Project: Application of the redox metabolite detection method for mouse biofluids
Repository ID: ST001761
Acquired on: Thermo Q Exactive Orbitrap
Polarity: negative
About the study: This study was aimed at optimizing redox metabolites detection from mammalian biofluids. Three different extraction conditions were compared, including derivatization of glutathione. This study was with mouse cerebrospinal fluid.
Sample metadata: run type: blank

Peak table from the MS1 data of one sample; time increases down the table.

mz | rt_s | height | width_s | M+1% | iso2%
115.077 | 896 | 3.9e5 | 15 | - | -
121.030 | 896 | 3.9e5 | 9 | - | -
89.025 | 896 | 2.3e5 | 12 | - | -
90.972 | 896 | 1.3e5 | 15 | - | -
105.020 | 896 | 7.6e4 | 18 | - | -
163.114 | 896 | 3.1e4 | 169 | - | -
135.031 | 898 | 2.1e5 | 21 | - | -
115.040 | 898 | 1.4e5 | 15 | - | -
135.946 | 898 | 9.6e4 | 45 | - | -
147.031 | 898 | 7.9e4 | 152 | - | -
257.927 | 898 | 3.2e4 | 73 | - | -
128.036 | 901 | 1.4e5 | 21 | - | -
298.916 | 901 | 7.9e4 | 150 | - | -
76.970 | 902 | 2.1e5 | 12 | - | -
122.968 | 902 | 9.2e4 | 15 | - | -
144.112 | 902 | 8.4e4 | 20 | - | -
93.019 | 902 | 3.0e4 | 6 | - | -
115.077 | 904 | 3.8e5 | 6 | - | -
94.993 | 904 | 2.9e5 | 15 | - | -
129.093 | 904 | 1.8e5 | 21 | - | -
128.997 | 904 | 1.7e5 | 15 | - | -
87.046 | 904 | 1.5e5 | 15 | - | -
95.981 | 904 | 1.3e5 | 15 | - | -
96.978 | 904 | 1.1e5 | 8 | - | -
158.128 | 904 | 1.1e5 | 45 | - | -
129.057 | 904 | 9.7e4 | 21 | - | -
73.030 | 904 | 9.1e4 | 15 | - | -
224.084 | 904 | 5.1e4 | 80 | - | -
163.063 | 905 | 5.6e4 | 282 | - | -
92.022 | 905 | 5.1e4 | 30 | - | -
233.192 | 905 | 2.8e4 | 11 | - | -
169.088 | 907 | 5.5e4 | 323 | - | -
121.030 | 908 | 4.1e5 | 8 | - | -
115.077 | 908 | 3.9e5 | 5 | - | -
172.144 | 908 | 5.7e4 | 282 | - | -
112.986 | 910 | 7.1e4 | 142 | - | -
228.207 | 910 | 4.0e4 | 38 | - | -
94.994 | 911 | 2.9e5 | 11 | - | -
89.025 | 911 | 2.2e5 | 26 | - | -
129.093 | 911 | 1.8e5 | 42 | 10 | -
